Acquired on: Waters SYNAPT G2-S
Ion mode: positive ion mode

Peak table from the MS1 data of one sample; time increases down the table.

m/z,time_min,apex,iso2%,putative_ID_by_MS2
427.193,2.41,4.2e3,-,
138.092,2.41,4.1e3,-,
441.172,2.41,3.0e3,-,
131.051,2.41,2.9e3,-,
262.107,2.41,2.6e3,-,
371.131,2.41,2.3e3,-,
279.083,2.41,2.2e3,-,
302.196,2.47,3.2e4,-,
367.136,2.47,1.2e4,-,
283.114,2.47,7.2e3,-,
381.116,2.47,6.8e3,-,
251.139,2.47,5.5e3,-,
235.131,2.47,4.9e3,-,
269.136,2.47,4.4e3,-,
304.117,2.47,3.4e3,-,
373.147,2.47,3.1e3,-,
353.121,2.47,3.0e3,-,
266.103,2.47,3.0e3,-,
225.110,2.53,1.2e5,-,
369.152,2.53,8.0e4,-,
237.074,2.53,2.7e4,-,
328.212,2.53,1.5e4,-,
249.110,2.53,7.8e3,-,
146.060,2.53,7.1e3,-,
149.097,2.53,5.7e3,-,
493.130,2.53,4.7e3,-,
247.094,2.53,4.6e3,-,
193.121,2.53,3.3e3,-,
265.105,2.53,3.0e3,-,
107.086,2.53,3.0e3,-,
191.106,2.53,2.8e3,-,
355.099,2.53,2.7e3,-,
135.118,2.53,2.5e3,-,
374.084,2.61,6.4e4,-,
211.144,2.61,1.7e4,-,
334.092,2.61,7.9e3,-,
387.126,2.61,5.7e3,-,
451.193,2.67,3.9e4,-,
199.022,2.67,2.6e4,-,
330.227,2.67,1.6e4,-,
177.128,2.67,8.8e3,-,
429.211,2.67,7.8e3,-,
411.200,2.67,6.8e3,-,
453.209,2.67,3.5e3,-,
260.091,2.67,3.5e3,-,
365.121,2.67,3.4e3,-,
207.138,2.67,2.5e3,-,
147.081,2.67,2.2e3,-,
151.076,2.75,3.8e3,-,
148.076,2.75,2.3e3,-,
333.138,2.75,2.2e3,-,
344.206,2.81,4.5e4,-,
273.189,2.81,1.7e4,-,
137.060,2.81,5.2e3,-,
209.080,2.81,3.3e3,-,
239.126,2.81,3.0e3,-,
315.124,2.81,2.2e3,-,
296.151,2.81,2.2e3,-,
279.132,2.89,1.1e5,-,
257.150,2.89,5.7e4,-,
399.126,2.89,1.5e4,-,
403.157,2.89,1.5e4,-,
208.095,2.89,9.3e3,-,
316.212,2.89,8.4e3,-,
130.050,2.89,6.8e3,-,
407.095,2.89,5.0e3,-,
471.220,2.89,3.7e3,-,
197.081,2.89,3.7e3,-,
129.067,2.89,3.3e3,-,
307.115,2.89,3.3e3,-,
451.193,2.95,9.3e3,-,
483.147,2.95,8.4e3,-,
300.088,2.95,4.8e3,-,
407.131,2.95,3.4e3,-,
149.060,2.95,2.5e3,-,
165.055,2.95,2.3e3,-,
217.159,3.00,5.7e3,-,
323.158,3.00,5.5e3,-,
229.121,3.00,2.4e3,-,
191.070,3.08,2.1e4,-,C11H11O3+
365.120,3.08,3.7e3,-,
286.108,3.08,2.9e3,-,
393.115,3.08,2.8e3,-,
272.186,3.14,1.7e4,-,
387.162,3.14,1.2e4,-,
291.132,3.14,1.1e4,-,
463.158,3.14,1.1e4,-,
269.150,3.14,3.8e3,-,
247.133,3.14,2.4e3,-,
147.045,3.14,2.2e3,-,
449.178,3.14,2.2e3,-,
130.066,3.22,4.7e3,-,
188.071,3.22,4.4e3,-,
146.061,3.22,2.5e3,-,
345.152,3.28,3.6e4,-,
239.139,3.28,8.4e3,-,
473.198,3.28,4.2e3,-,
273.167,3.28,2.8e3,-,
165.091,3.28,2.2e3,-,
332.243,3.36,1.0e4,-,
221.079,3.36,7.3e3,-,
135.044,3.36,5.1e3,-,
237.044,3.36,4.2e3,-,
337.089,3.36,4.1e3,-,
235.168,3.36,3.9e3,-,
181.086,3.36,3.2e3,-,
371.167,3.36,2.8e3,-,
203.070,3.36,2.2e3,-,
239.126,3.36,2.2e3,-,
411.198,3.42,2.0e4,-,
462.233,3.42,8.0e3,-,
305.136,3.42,2.8e3,-,
135.081,3.42,2.5e3,-,
330.227,3.48,1.4e4,-,
302.196,3.48,1.3e4,-,
267.121,3.48,6.7e3,-,
199.022,3.48,5.7e3,-,
391.099,3.48,4.9e3,-,
225.110,3.48,4.0e3,-,
130.051,3.48,3.4e3,-,
151.076,3.48,3.3e3,-,
304.158,3.48,2.6e3,-,
170.060,3.56,7.3e4,-,
407.168,3.56,9.8e3,-,
115.055,3.56,3.4e3,-,
465.137,3.56,2.6e3,-,
130.066,3.61,2.3e4,-,
477.135,3.61,2.7e3,-,
449.141,3.69,2.3e4,-,
383.131,3.69,2.1e4,-,
354.228,3.69,1.2e4,-,
193.121,3.69,4.1e3,-,
233.117,3.69,3.7e3,-,
465.108,3.69,3.1e3,-,
497.125,3.69,2.5e3,-,
137.060,3.69,2.3e3,-,
483.147,3.75,1.8e4,5,
103.055,3.75,1.5e4,-,
481.131,3.75,7.4e3,-,
425.143,3.75,6.0e3,-,
397.147,3.75,2.3e3,-,
405.115,3.75,2.3e3,-,
265.105,3.83,3.6e3,-,
251.126,3.83,3.3e3,-,
185.115,3.89,6.3e3,-,
269.136,3.89,2.2e3,-,
509.162,4.03,2.7e4,-,
274.201,4.03,1.2e4,-,
197.081,4.03,9.5e3,-,
239.139,4.03,8.2e3,-,
211.094,4.03,4.2e3,-,
333.131,4.03,4.1e3,-,
161.060,4.03,3.9e3,-,
449.142,4.03,2.8e3,-,
364.060,4.03,2.4e3,-,
328.211,4.08,8.6e3,-,
409.146,4.08,5.2e3,-,
369.152,4.16,1.8e6,2,
311.149,4.16,9.5e4,-,C16H23O6+
385.120,4.16,3.4e4,-,
135.117,4.16,2.9e4,-,
193.062,4.16,2.9e4,-,
193.120,4.16,2.4e4,-,
184.057,4.16,2.1e4,-,
391.134,4.16,2.0e4,-,
107.086,4.16,1.8e4,-,
153.128,4.16,1.7e4,-,
283.154,4.16,1.0e4,-,
275.127,4.16,9.5e3,-,
519.219,4.16,7.1e3,-,
172.976,4.16,5.6e3,-,
401.087,4.16,4.5e3,-,
263.067,4.16,4.1e3,-,
303.195,4.16,4.0e3,-,
105.070,4.16,3.9e3,-,
118.066,4.16,3.8e3,-,
202.068,4.16,3.7e3,-,
231.138,4.16,3.5e3,-,
353.161,4.16,3.4e3,-,
199.021,4.16,3.3e3,-,
141.019,4.16,2.9e3,-,
123.081,4.16,2.3e3,-,
133.102,4.16,2.3e3,-,
201.128,4.16,2.2e3,-,
119.087,4.16,2.2e3,-,
293.147,4.22,5.3e5,-,
271.165,4.22,1.7e5,-,
130.066,4.22,1.1e5,-,
429.173,4.22,5.5e4,4,
130.050,4.22,3.1e4,-,
315.129,4.22,1.9e4,-,
129.067,4.22,1.8e4,-,
505.240,4.22,1.5e4,-,
125.096,4.22,1.4e4,-,
295.152,4.22,7.4e3,-,
203.110,4.22,5.5e3,-,
146.060,4.22,3.5e3,-,
409.183,4.30,1.2e4,-,
286.201,4.30,9.5e3,-,
445.141,4.30,4.9e3,-,
233.153,4.30,4.0e3,-,
223.073,4.30,3.5e3,-,
221.078,4.30,3.2e3,-,
253.142,4.36,2.5e3,-,
369.152,4.42,3.3e5,-,
193.063,4.42,2.2e4,-,
391.134,4.42,1.7e4,-,
184.057,4.42,1.1e4,-,
328.213,4.42,1.1e4,-,
293.138,4.42,9.5e3,-,
193.121,4.42,7.3e3,-,
533.235,4.42,3.8e3,-,
411.162,4.42,3.1e3,-,
453.105,4.42,2.2e3,-,
227.126,4.50,3.4e3,-,
235.133,4.50,2.9e3,-,
285.185,4.56,3.7e3,-,
341.121,4.56,3.0e3,-,
330.227,4.64,3.1e4,-,
249.074,4.64,1.3e4,-,
121.066,4.64,4.0e3,-,
265.038,4.64,2.3e3,-,
279.121,4.64,2.2e3,-,
385.147,4.69,2.9e3,-,
501.100,4.77,6.1e3,-,
333.131,4.77,4.6e3,-,
165.091,4.77,2.5e3,-,
203.107,4.77,2.4e3,-,
267.121,4.83,1.5e4,-,
303.087,4.83,1.1e4,-,
341.121,4.83,3.6e3,-,
286.202,4.89,1.4e6,-,
449.178,4.89,2.2e4,-,
450.177,4.89,2.0e4,-,C22H28NO9+
249.111,4.89,7.3e3,-,
233.076,4.89,4.7e3,-,
195.067,4.89,3.4e3,-,
190.934,5.02,4.0e3,-,
363.105,5.10,5.1e3,-,
463.157,5.16,1.5e5,-,
151.076,5.16,3.1e4,-,
479.123,5.16,1.9e4,-,
240.065,5.16,1.6e4,-,
247.133,5.16,1.1e4,-,
265.143,5.16,7.1e3,-,
485.140,5.16,6.8e3,-,
229.123,5.16,2.9e3,-,
123.081,5.16,2.6e3,-,
233.079,5.16,2.3e3,-,
328.212,5.24,6.8e3,-,
170.060,5.30,3.3e4,-,
113.964,5.30,3.2e3,-,
268.911,5.30,3.2e3,-,
195.912,5.30,3.0e3,-,
286.201,5.43,2.4e4,-,
341.121,5.43,6.3e3,-,
137.988,5.43,3.0e3,-,
371.167,5.49,1.7e4,-,
393.150,5.49,2.2e3,-,
310.201,5.63,8.8e4,-,
125.096,5.63,2.4e3,-,
369.151,5.71,1.0e4,-,
130.065,5.71,3.8e3,-,
207.101,5.76,4.8e3,-,
249.112,5.76,3.4e3,-,
231.100,5.76,2.3e3,-,
253.140,5.76,2.2e3,-,
519.219,5.82,2.5e5,-,C25H36NaO10+
331.227,5.82,4.0e4,-,
330.227,5.82,3.8e4,-,
285.185,5.82,3.2e4,-,
288.217,5.82,2.4e4,-,
463.157,5.82,1.7e4,-,
313.216,5.82,1.1e4,-,
298.201,5.82,1.0e4,-,
349.237,5.82,8.9e3,-,
159.117,5.82,4.8e3,-,
247.133,5.82,3.8e3,-,
423.164,5.82,3.4e3,-,
143.086,5.82,2.9e3,-,
151.076,5.82,2.7e3,-,
128.063,5.82,2.7e3,-,
253.195,5.82,2.7e3,-,
469.203,5.82,2.4e3,-,
141.071,5.82,2.4e3,-,
527.188,5.90,8.3e3,-,
372.238,5.90,2.5e3,-,
385.146,5.90,2.4e3,-,
455.224,5.96,3.6e4,-,
314.222,5.96,3.4e4,-,
435.199,5.96,3.4e4,-,
275.125,5.96,1.8e4,-,
201.164,5.96,7.6e3,-,
165.091,5.96,6.1e3,-,
407.163,5.96,4.9e3,-,
533.234,5.96,3.2e3,-,
219.174,5.96,3.1e3,-,
411.199,5.96,2.4e3,-,
310.201,6.04,1.4e6,-,C17H28NO4+
251.128,6.04,3.5e4,-,
273.110,6.04,1.6e4,-,
332.183,6.04,1.4e4,-,
455.188,6.04,9.8e3,-,
247.094,6.04,4.6e3,-,
131.086,6.04,3.7e3,-,
204.087,6.04,3.5e3,-,
551.282,6.04,2.5e3,-,
308.185,6.04,2.4e3,-,
501.229,6.04,2.4e3,-,
565.261,6.10,6.3e4,7,C27H42NaO11+
464.191,6.10,4.2e4,-,C23H30NO9+
563.245,6.10,2.1e4,-,
347.221,6.10,1.5e4,-,
263.126,6.10,1.0e4,-,
255.211,6.10,8.7e3,-,
475.246,6.10,7.9e3,-,
329.211,6.10,7.1e3,-,
145.065,6.10,6.4e3,-,
507.257,6.10,6.1e3,-,
295.206,6.10,2.5e3,-,
457.204,6.18,6.8e4,-,
365.120,6.18,1.8e4,-,
330.227,6.18,8.6e3,-,
473.171,6.18,7.1e3,-,
297.221,6.18,6.1e3,-,
409.146,6.18,3.8e3,-,
479.184,6.18,3.4e3,-,
483.147,6.18,2.8e3,-,
205.159,6.18,2.5e3,-,
291.120,6.18,2.3e3,-,
477.172,6.24,1.7e4,-,
411.162,6.24,1.6e4,-,
217.032,6.24,8.8e3,-,
121.102,6.24,8.5e3,-,
549.266,6.24,8.4e3,-,
297.167,6.24,6.6e3,-,
149.097,6.24,6.0e3,-,
437.177,6.24,5.1e3,-,
235.130,6.24,4.9e3,-,
333.243,6.24,4.8e3,-,
269.190,6.24,4.6e3,-,
360.274,6.24,4.6e3,-,
165.092,6.24,4.3e3,-,
450.176,6.24,3.3e3,-,
261.148,6.24,2.5e3,-,
358.259,6.30,4.1e4,-,
367.136,6.30,4.0e4,-,
201.055,6.30,3.0e4,-,
505.240,6.30,2.0e4,-,
289.219,6.30,1.4e4,-,
237.110,6.30,1.2e4,-,
271.206,6.30,1.0e4,-,
535.251,6.30,1.0e4,-,
253.195,6.30,9.9e3,-,
288.160,6.30,8.4e3,-,
199.021,6.30,8.0e3,-,
490.263,6.30,7.2e3,-,
233.117,6.30,6.1e3,-,
389.119,6.30,4.4e3,-,
465.247,6.30,4.4e3,-,
229.142,6.30,3.8e3,-,
245.154,6.30,3.8e3,-,
133.102,6.30,3.3e3,-,
285.183,6.30,3.2e3,-,
235.133,6.30,3.0e3,-,
382.259,6.30,2.4e3,-,
279.157,6.30,2.3e3,-,
115.055,6.30,2.3e3,-,
327.143,6.30,2.2e3,-,
354.227,6.38,5.0e3,-,
349.126,6.38,4.9e3,-,
499.247,6.38,3.6e3,-,
356.243,6.44,4.0e4,-,
503.224,6.44,3.1e4,-,
287.201,6.44,3.1e4,-,
344.243,6.44,2.1e4,-,
351.141,6.44,1.1e4,-,
413.178,6.44,1.0e4,-,
453.173,6.44,9.8e3,-,
551.208,6.44,8.8e3,-,
453.209,6.44,5.4e3,-,
547.251,6.44,3.8e3,-,
265.143,6.44,3.6e3,-,
281.173,6.44,3.4e3,-,
237.148,6.44,2.8e3,-,
249.110,6.44,2.7e3,-,
395.169,6.44,2.7e3,-,
373.124,6.44,2.6e3,-,
463.233,6.44,2.5e3,-,
381.190,6.44,2.3e3,-,
302.233,6.52,4.9e5,-,
529.262,6.52,1.9e4,-,
412.284,6.52,1.1e4,-,
488.297,6.52,8.8e3,-,
430.295,6.52,8.3e3,-,
439.194,6.52,7.7e3,-,
153.128,6.52,5.6e3,-,
177.091,6.52,4.7e3,-,
355.137,6.52,4.0e3,-,
135.117,6.52,3.9e3,-,
